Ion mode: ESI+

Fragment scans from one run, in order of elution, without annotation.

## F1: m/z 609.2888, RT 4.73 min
strong (>30%): 609.2901
medium (5-30%): 263.0815 421.2044 423.2052 435.2046 443.1573 606.3306 607.2608 607.3040 607.3768
weak (<5%): 213.1121 267.1506 323.1448 421.1736

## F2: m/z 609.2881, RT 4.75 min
strong (>30%): 609.2864
medium (5-30%): 423.2012 435.2045 443.1628 607.2733 607.3311
weak (<5%): 227.0533 228.1331 424.2061 425.1475 453.1796 589.3337 606.3272 606.3780

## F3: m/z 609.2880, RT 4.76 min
strong (>30%): 609.2874
medium (5-30%): 423.1976 607.3196
weak (<5%): 179.1025 183.0920 209.0744 227.1310 237.1483 323.2165 369.2206 421.1820 424.1970 606.3253 606.3569

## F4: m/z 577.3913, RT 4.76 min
strong (>30%): 227.1279 387.1992 557.2918 575.3232 577.3893
medium (5-30%): 125.0956 143.0696 171.0999 189.1108 213.1108 245.1378 369.1923 415.2398 539.2775

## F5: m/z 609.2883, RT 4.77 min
strong (>30%): 609.2867
medium (5-30%): 423.2094 606.3273 607.3090 607.3525
weak (<5%): 99.0401 189.1154 227.1235 421.1818 422.1784 571.3524 588.3505 606.2930 606.3721

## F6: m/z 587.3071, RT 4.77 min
strong (>30%): 189.1120 213.1142 227.1271 399.2072 413.2129 569.2927 570.2928 584.3169 585.3112
medium (5-30%): 125.0960 153.0950 401.2102 414.2260 571.3089

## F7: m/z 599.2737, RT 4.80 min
strong (>30%): 597.2946 599.2758
medium (5-30%): 125.0926 177.0903 213.1159 227.1287 245.0642 263.0792 395.2078 411.1768 425.1852 457.1734 596.3093 596.3580

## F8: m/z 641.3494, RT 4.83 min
strong (>30%): 638.3278 639.3000 639.3372 641.3505
medium (5-30%): 125.0917 133.0971 184.0713 227.1254 247.1425 265.1522 305.1737 451.2262 567.2827 639.4094

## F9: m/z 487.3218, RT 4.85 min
strong (>30%): 487.3252
medium (5-30%): 89.0578 97.0661 155.0840 306.1435 333.1678 373.1712 437.2584 454.2025 467.3241 469.3347 484.3161 485.2468 485.3089

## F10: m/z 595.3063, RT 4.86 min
strong (>30%): 595.3104
medium (5-30%): 592.3212 592.3527 593.3183 593.3762
weak (<5%): 107.0846 125.0951 227.1274 265.1416 267.1649 345.1687 367.2679 407.2034 409.2284

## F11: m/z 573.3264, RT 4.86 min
strong (>30%): 119.0857 123.0755 227.1296 245.1380 369.2280 385.2245 413.2192 414.2265 537.3773 555.3198 570.3267 571.3066
medium (5-30%): 387.2400 558.3356

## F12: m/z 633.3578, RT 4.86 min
strong (>30%): 227.1287 397.2220 415.2336 569.3270 615.3382 631.3452 633.3550
medium (5-30%): 153.0903 169.0741 265.1452 427.2321 446.2391 595.3229 630.3335
